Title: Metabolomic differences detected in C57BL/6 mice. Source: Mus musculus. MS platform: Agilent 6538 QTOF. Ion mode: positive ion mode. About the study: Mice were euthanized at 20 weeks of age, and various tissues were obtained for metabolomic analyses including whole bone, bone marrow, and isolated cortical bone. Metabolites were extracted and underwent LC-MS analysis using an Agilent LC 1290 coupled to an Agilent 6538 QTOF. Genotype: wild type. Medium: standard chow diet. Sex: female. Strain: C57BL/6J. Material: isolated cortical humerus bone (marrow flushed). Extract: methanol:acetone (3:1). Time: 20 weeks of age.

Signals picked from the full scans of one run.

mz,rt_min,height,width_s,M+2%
905.755,3.38,1.3e3,15,-
629.339,3.38,1.3e3,8,-
1092.758,3.38,1.2e3,12,-
609.244,3.41,4.9e3,14,-
541.833,3.41,4.4e3,8,-
328.059,3.41,3.9e3,15,-
641.833,3.41,3.0e3,29,-
364.024,3.41,2.1e3,33,-
692.927,3.41,1.8e3,23,-
620.905,3.41,1.5e3,18,-
683.803,3.41,1.4e3,16,-
479.843,3.41,1.4e3,8,-
1143.736,3.41,1.3e3,20,-
1100.754,3.41,1.3e3,14,-
151.126,3.43,5.3e3,120,-
306.072,3.43,4.1e3,15,-
563.845,3.43,3.5e3,14,-
553.807,3.43,2.8e3,7,-
871.794,3.43,2.7e3,29,-
719.843,3.43,2.2e3,33,-
190.140,3.43,2.0e3,40,-
282.043,3.43,1.9e3,45,-
1023.749,3.43,1.6e3,20,-
683.812,3.43,1.6e3,25,-
981.766,3.43,1.5e3,12,-
168.097,3.43,1.5e3,10,-
628.895,3.43,1.4e3,8,-
124.920,3.43,1.2e3,16,-
453.157,3.45,5.2e3,20,-
104.958,3.45,5.0e3,104,-
583.301,3.45,3.2e3,11,-
575.816,3.45,2.5e3,25,-
657.800,3.45,2.0e3,15,-
751.793,3.45,1.9e3,14,-
146.978,3.45,1.8e3,10,-
421.896,3.45,1.7e3,27,-
913.780,3.45,1.7e3,23,-
636.382,3.45,1.6e3,14,-
240.224,3.45,1.6e3,12,-
862.776,3.45,1.5e3,25,-
650.399,3.45,1.5e3,11,-
229.049,3.45,1.4e3,8,-
310.303,3.45,1.3e3,42,-
595.349,3.48,6.6e3,22,-
259.909,3.48,5.9e3,64,-
144.977,3.48,4.1e3,72,-
611.323,3.48,3.8e3,19,-
604.814,3.48,3.4e3,19,-
600.860,3.48,2.5e3,31,-
802.797,3.48,2.3e3,16,-
793.777,3.48,2.3e3,23,-
557.874,3.48,1.8e3,29,-
886.763,3.48,1.8e3,20,-
922.793,3.48,1.6e3,20,-
996.731,3.48,1.5e3,7,-
804.819,3.48,1.5e3,15,-
991.785,3.48,1.4e3,19,-
410.854,3.48,1.3e3,12,-
1124.688,3.48,1.2e3,15,-
106.948,3.50,6.9e3,30,-
446.879,3.50,5.0e3,22,-
305.154,3.50,4.4e3,16,-
306.078,3.50,4.1e3,15,-
463.873,3.50,2.7e3,35,-
650.843,3.50,2.5e3,23,-
709.819,3.50,2.5e3,23,-
462.855,3.50,2.4e3,20,-
651.855,3.50,2.4e3,29,-
887.773,3.50,2.2e3,27,-
101.114,3.50,2.2e3,29,-
395.886,3.50,2.1e3,29,-
896.789,3.50,2.0e3,19,-
860.756,3.50,1.9e3,14,-
928.747,3.50,1.8e3,14,-
855.818,3.50,1.5e3,30,-
650.408,3.50,1.4e3,12,-
1065.730,3.50,1.3e3,16,-
726.802,3.50,1.3e3,18,-
1201.702,3.50,1.2e3,14,-
200.950,3.52,7.0e3,26,-
378.897,3.52,4.7e3,23,-
624.837,3.52,3.8e3,18,-
608.866,3.52,3.3e3,30,-
514.872,3.52,3.1e3,22,-
803.803,3.52,2.9e3,8,-
676.854,3.52,2.7e3,22,-
666.822,3.52,2.3e3,20,-
394.869,3.52,2.3e3,11,-
725.789,3.52,2.3e3,27,-
296.289,3.52,2.2e3,14,-
792.768,3.52,2.1e3,16,-
669.357,3.52,2.0e3,8,-
939.783,3.52,2.0e3,27,-
845.791,3.52,2.0e3,26,-
870.780,3.52,1.8e3,19,-
955.755,3.52,1.8e3,26,-
787.831,3.52,1.7e3,26,-
1133.711,3.52,1.6e3,10,-
819.786,3.52,1.6e3,14,-
946.747,3.52,1.6e3,11,-
369.880,3.52,1.5e3,11,-
744.839,3.52,1.5e3,11,-
1006.757,3.52,1.5e3,23,-
1243.692,3.52,1.4e3,16,-
877.741,3.52,1.3e3,19,-
1024.747,3.52,1.3e3,15,-
998.755,3.52,1.3e3,10,-
630.789,3.52,1.3e3,14,-
1091.729,3.52,1.2e3,19,-
573.940,3.52,1.2e3,10,-
642.415,3.52,1.1e3,10,-
430.908,3.54,6.2e3,25,-
122.923,3.54,6.1e3,20,-
352.897,3.54,5.7e3,14,-
420.882,3.54,5.3e3,27,-
556.856,3.54,5.0e3,27,-
174.934,3.54,4.5e3,30,-
109.081,3.54,4.0e3,83,-
708.800,3.54,3.5e3,19,-
111.088,3.54,3.5e3,45,-
488.867,3.54,3.5e3,29,-
472.898,3.54,3.4e3,30,-
718.835,3.54,3.3e3,8,-
139.914,3.54,3.2e3,7,-
760.812,3.54,3.0e3,29,-
633.333,3.54,2.9e3,10,-
498.891,3.54,2.9e3,7,-
617.858,3.54,2.7e3,16,-
776.790,3.54,2.6e3,19,-
715.361,3.54,2.5e3,15,-
702.859,3.54,2.5e3,11,-
213.139,3.54,2.5e3,15,-
735.821,3.54,2.4e3,31,-
828.802,3.54,2.3e3,23,-
724.778,3.54,2.0e3,16,-
462.862,3.54,2.0e3,25,-
820.792,3.54,1.9e3,20,-
1022.744,3.54,1.8e3,22,-
767.773,3.54,1.5e3,12,-
438.850,3.54,1.5e3,10,-
987.711,3.54,1.4e3,12,-
628.903,3.54,1.2e3,10,-
1134.730,3.54,1.2e3,11,-
569.848,3.57,6.4e3,15,-
598.833,3.57,6.1e3,18,-
453.164,3.57,5.7e3,20,-
258.896,3.57,4.5e3,20,-
653.267,3.57,4.4e3,8,-
583.873,3.57,4.3e3,23,-
692.827,3.57,3.8e3,23,-
606.320,3.57,3.7e3,19,-
436.856,3.57,3.4e3,27,-
854.807,3.57,2.9e3,22,-
610.850,3.57,2.9e3,10,-
734.812,3.57,2.7e3,23,-
640.812,3.57,2.7e3,26,-
504.843,3.57,2.6e3,22,-
731.337,3.57,2.3e3,16,-
600.323,3.57,2.2e3,22,-
442.222,3.57,2.2e3,10,-
844.775,3.57,2.1e3,23,-
835.758,3.57,2.0e3,14,-
1048.746,3.57,1.9e3,15,-
818.770,3.57,1.9e3,22,-
861.764,3.57,1.9e3,25,-
964.776,3.57,1.5e3,18,-
902.729,3.57,1.4e3,8,-
1132.701,3.57,1.3e3,11,-
1116.725,3.57,1.3e3,18,-
1150.695,3.57,1.1e3,10,-
176.141,3.59,5.8e3,79,-
625.350,3.59,4.7e3,19,-
157.140,3.59,3.0e3,20,-
626.838,3.59,3.0e3,5,-
1121.667,3.59,2.6e3,19,-
268.262,3.59,2.4e3,12,-
750.783,3.59,2.1e3,19,-
240.230,3.59,2.1e3,16,-
656.792,3.59,1.5e3,14,-
160.132,3.61,5.3e3,26,-
410.847,3.61,4.1e3,18,-
614.810,3.61,3.5e3,8,-
546.823,3.61,3.1e3,16,-
1105.692,3.61,2.3e3,19,-
478.838,3.61,2.3e3,20,-
1109.665,3.61,2.2e3,5,-
160.127,3.63,5.5e3,22,-
620.350,3.63,3.4e3,12,-
536.794,3.63,2.8e3,23,-
402.822,3.63,2.6e3,16,-
458.779,3.63,2.5e3,20,-
163.130,3.63,2.5e3,11,-
412.851,3.63,2.4e3,8,-
468.807,3.63,2.4e3,25,-
470.805,3.63,2.0e3,5,-
1125.640,3.63,2.0e3,8,-
342.862,3.63,1.8e3,34,-
654.708,3.63,1.7e3,20,-
381.073,3.66,6.0e3,15,-
208.886,3.66,5.8e3,11,-
